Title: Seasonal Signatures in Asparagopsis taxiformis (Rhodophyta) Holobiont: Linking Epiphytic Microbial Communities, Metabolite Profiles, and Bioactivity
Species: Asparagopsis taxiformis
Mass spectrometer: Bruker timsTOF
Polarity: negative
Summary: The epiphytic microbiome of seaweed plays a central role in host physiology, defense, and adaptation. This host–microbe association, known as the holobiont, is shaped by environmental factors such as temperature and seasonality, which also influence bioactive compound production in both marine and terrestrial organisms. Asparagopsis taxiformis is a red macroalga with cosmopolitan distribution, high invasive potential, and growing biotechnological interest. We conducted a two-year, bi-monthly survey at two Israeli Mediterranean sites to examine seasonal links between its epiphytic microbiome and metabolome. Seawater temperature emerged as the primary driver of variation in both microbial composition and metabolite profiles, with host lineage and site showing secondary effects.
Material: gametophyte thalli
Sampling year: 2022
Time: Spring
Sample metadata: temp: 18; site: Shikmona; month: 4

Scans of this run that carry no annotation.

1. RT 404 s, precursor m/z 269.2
**intense (over 30%)** 269.2
**moderate (5 to 30%)** 139.1

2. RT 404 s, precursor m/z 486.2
**intense (over 30%)** 126.9

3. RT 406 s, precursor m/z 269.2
**intense (over 30%)** 269.2
**moderate (5 to 30%)** 225.2

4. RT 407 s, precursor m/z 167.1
**intense (over 30%)** 109.1

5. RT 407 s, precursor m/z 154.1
**intense (over 30%)** 139.0

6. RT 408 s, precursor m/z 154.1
**intense (over 30%)** 139.0

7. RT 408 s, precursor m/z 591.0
**intense (over 30%)** 126.9
**faint (up to 5%)** 113.4 / 399.2 / 310.0

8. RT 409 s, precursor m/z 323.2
**intense (over 30%)** 305.2 / 261.2 / 306.2 / 323.2

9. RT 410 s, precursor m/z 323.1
**intense (over 30%)** 305.2
**moderate (5 to 30%)** 101.1 / 279.2

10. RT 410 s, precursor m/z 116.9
**intense (over 30%)** 116.9 / 100.9

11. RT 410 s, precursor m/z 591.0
**intense (over 30%)** 126.9

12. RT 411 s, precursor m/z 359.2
**intense (over 30%)** 359.2
**moderate (5 to 30%)** 301.1 / 126.9

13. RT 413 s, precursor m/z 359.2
**intense (over 30%)** 359.2
**moderate (5 to 30%)** 301.1 / 298.2 / 305.3 / 140.1 / 262.7

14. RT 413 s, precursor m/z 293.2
**intense (over 30%)** 188.9 / 249.2 / 293.2 / 218.1 / 220.1

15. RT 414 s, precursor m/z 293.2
**intense (over 30%)** 293.2 / 221.2 / 177.1 / 220.1 / 247.2 / 236.1

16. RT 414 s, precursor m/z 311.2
**intense (over 30%)** 311.2
**moderate (5 to 30%)** 183.0

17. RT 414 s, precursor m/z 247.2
**intense (over 30%)** 188.9

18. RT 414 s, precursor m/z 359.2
**intense (over 30%)** 359.2
**moderate (5 to 30%)** 298.2

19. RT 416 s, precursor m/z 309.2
**intense (over 30%)** 309.2

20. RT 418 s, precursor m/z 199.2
**intense (over 30%)** 199.2

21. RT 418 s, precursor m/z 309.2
**intense (over 30%)** 309.2

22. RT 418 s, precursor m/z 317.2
**intense (over 30%)** 317.2 / 141.1

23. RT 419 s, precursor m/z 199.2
**intense (over 30%)** 199.2
**faint (up to 5%)** 130.7 / 199.1

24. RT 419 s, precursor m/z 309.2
**intense (over 30%)** 309.2

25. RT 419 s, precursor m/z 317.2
**intense (over 30%)** 317.2
**moderate (5 to 30%)** 113.1 / 165.1

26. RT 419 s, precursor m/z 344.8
**intense (over 30%)** 126.9
**moderate (5 to 30%)** 344.8 / 264.2 / 344.8

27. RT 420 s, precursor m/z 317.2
**intense (over 30%)** 317.2
**moderate (5 to 30%)** 163.1

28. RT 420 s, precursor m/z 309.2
**intense (over 30%)** 309.2
**moderate (5 to 30%)** 309.2

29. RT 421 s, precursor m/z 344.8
**intense (over 30%)** 126.9 / 344.8
**moderate (5 to 30%)** 343.3

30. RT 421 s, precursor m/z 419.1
**intense (over 30%)** 126.9

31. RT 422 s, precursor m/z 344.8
**intense (over 30%)** 126.9 / 344.8
**moderate (5 to 30%)** 270.2 / 273.1

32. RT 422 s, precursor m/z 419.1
**intense (over 30%)** 126.9
**moderate (5 to 30%)** 361.2

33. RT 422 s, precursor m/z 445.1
**intense (over 30%)** 126.9

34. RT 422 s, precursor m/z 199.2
**intense (over 30%)** 199.2
**faint (up to 5%)** 198.7

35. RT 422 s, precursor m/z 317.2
**intense (over 30%)** 317.2

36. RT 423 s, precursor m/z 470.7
**intense (over 30%)** 470.7 / 126.9
**moderate (5 to 30%)** 337.2 / 287.2

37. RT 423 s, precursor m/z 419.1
**intense (over 30%)** 126.9
**moderate (5 to 30%)** 349.1

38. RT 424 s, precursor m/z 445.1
**intense (over 30%)** 126.9
**moderate (5 to 30%)** 116.9

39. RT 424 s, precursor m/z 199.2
**intense (over 30%)** 199.2
**faint (up to 5%)** 181.2

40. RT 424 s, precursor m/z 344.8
**intense (over 30%)** 126.9
**moderate (5 to 30%)** 344.8

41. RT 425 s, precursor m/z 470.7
**intense (over 30%)** 470.7 / 126.9
**moderate (5 to 30%)** 337.2 / 315.3

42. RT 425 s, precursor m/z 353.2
**intense (over 30%)** 353.2
**moderate (5 to 30%)** 321.2

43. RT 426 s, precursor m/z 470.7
**intense (over 30%)** 126.9 / 470.7
**moderate (5 to 30%)** 439.9 / 366.8

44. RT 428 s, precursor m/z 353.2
**intense (over 30%)** 353.2

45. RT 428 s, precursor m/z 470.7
**intense (over 30%)** 126.9 / 470.7 / 337.2

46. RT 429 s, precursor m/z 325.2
**intense (over 30%)** 325.2

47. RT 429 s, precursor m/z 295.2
**intense (over 30%)** 295.2
**moderate (5 to 30%)** 251.2 / 113.1

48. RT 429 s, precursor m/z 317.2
**intense (over 30%)** 317.2 / 231.1

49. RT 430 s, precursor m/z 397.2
**intense (over 30%)** 397.2
**moderate (5 to 30%)** 126.9 / 397.2

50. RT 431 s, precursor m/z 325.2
**intense (over 30%)** 325.2

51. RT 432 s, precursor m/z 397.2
**intense (over 30%)** 397.2
**moderate (5 to 30%)** 294.2
